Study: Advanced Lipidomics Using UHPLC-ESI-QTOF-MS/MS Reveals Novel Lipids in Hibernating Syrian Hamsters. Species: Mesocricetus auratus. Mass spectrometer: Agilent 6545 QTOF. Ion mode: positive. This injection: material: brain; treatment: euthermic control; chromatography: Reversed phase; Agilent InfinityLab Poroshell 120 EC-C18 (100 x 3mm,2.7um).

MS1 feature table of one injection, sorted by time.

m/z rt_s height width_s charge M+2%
903.812 858 3.7e3 16 1 -
831.683 858 3.0e3 14 1 25
815.709 858 3.0e3 14 1 18
836.769 858 2.0e3 16 - -
751.729 858 1.0e3 31 1 -
363.311 858 9.7e2 339 - -
867.741 858 8.2e2 14 - -
930.831 858 7.9e2 16 - -
883.719 858 7.5e2 16 - -
841.725 859 1.1e3 16 1 -
689.021 859 8.5e2 290 - -
775.657 860 1.2e3 6 1 -
795.754 861 5.9e3 6 1 19
754.728 861 1.6e3 6 1 -
759.681 861 1.5e3 5 1 -
929.827 861 1.2e3 15 - -
565.558 861 8.6e2 11 - -
594.982 861 7.9e2 119 - -
995.860 862 2.5e3 11 1 27
862.784 862 1.3e3 15 - -
327.002 862 1.0e3 335 - -
550.628 862 7.8e2 44 - -
116.144 864 6.0e3 381 - -
920.909 866 1.1e3 9 1 -
212.201 866 9.0e2 121 - -
374.327 867 7.7e2 250 - -
344.228 868 2.9e3 426 - -
371.162 868 1.7e3 348 - -
575.028 868 9.9e2 31 - -
153.139 869 4.9e3 370 - -
298.346 870 8.3e2 122 - -
876.801 872 5.3e3 9 - -
881.756 872 2.9e3 8 1 26
897.731 872 2.6e3 9 1 25
907.772 872 2.1e3 9 1 -
923.746 872 1.9e3 10 1 30
372.321 872 8.1e2 9 - -
902.817 873 3.5e3 10 - -
845.699 874 4.9e3 10 1 25
850.785 874 4.4e3 10 - -
152.144 874 2.1e3 363 - -
855.740 874 2.1e3 10 1 -
871.715 874 2.0e3 11 1 -
151.096 874 1.5e3 128 - -
433.284 874 8.5e2 325 - -
354.996 874 7.7e2 277 - -
599.461 874 7.6e2 272 - -
829.725 875 5.5e3 10 1 21
401.348 876 1.3e3 204 - -
210.196 877 9.5e2 340 - -
809.769 878 2.0e3 7 1 -
214.253 878 1.8e3 386 - -
128.126 878 1.3e3 15 - -
724.516 879 7.9e2 313 - -
779.759 882 1.0e3 19 1 -
456.285 883 1.2e3 352 - -
934.925 883 8.0e2 10 - -
864.799 884 8.9e2 26 - -
934.891 887 1.0e3 9 1 -
479.405 889 1.2e3 341 - -
1009.876 889 7.9e2 29 - -
905.828 890 2.1e3 19 1 -
271.973 890 9.3e2 325 - -
105.029 891 4.5e3 351 - -
431.392 891 1.7e3 388 - -
843.741 892 1.7e3 18 1 -
931.843 892 1.3e3 16 - -
859.715 892 1.2e3 20 1 -
838.784 893 3.4e3 17 1 19
227.001 893 9.3e2 7 - -
158.154 894 9.6e2 216 - -
932.848 895 8.5e2 17 - -
823.785 897 2.6e3 7 1 -
360.362 897 1.8e3 420 - -
370.387 897 9.3e2 302 - -
948.941 902 1.0e3 11 1 -
101.060 902 7.8e2 44 - -
477.311 903 7.8e2 220 - -
234.185 904 1.2e3 353 - -
345.232 906 8.5e2 245 - -
338.255 906 8.3e2 220 - -
385.178 907 1.2e3 339 - -
660.990 907 1.1e3 326 - -
1023.891 907 9.6e2 29 1 -
742.992 907 8.8e2 266 - -
419.275 907 8.4e2 341 - -
124.112 909 4.7e3 369 - -
403.361 910 2.3e3 386 - -
285.030 910 1.2e3 332 - -
199.187 910 1.0e3 43 - -
945.859 911 4.6e3 11 1 33
904.832 911 1.1e3 13 - -
925.764 911 8.1e2 11 1 -
919.843 912 5.4e3 10 1 -
899.745 912 1.1e3 8 1 -
909.788 912 1.0e3 12 - -
883.770 912 8.8e2 11 1 -
878.817 913 1.9e3 10 - -
389.259 913 9.4e2 285 - -
117.147 913 7.8e2 103 - -
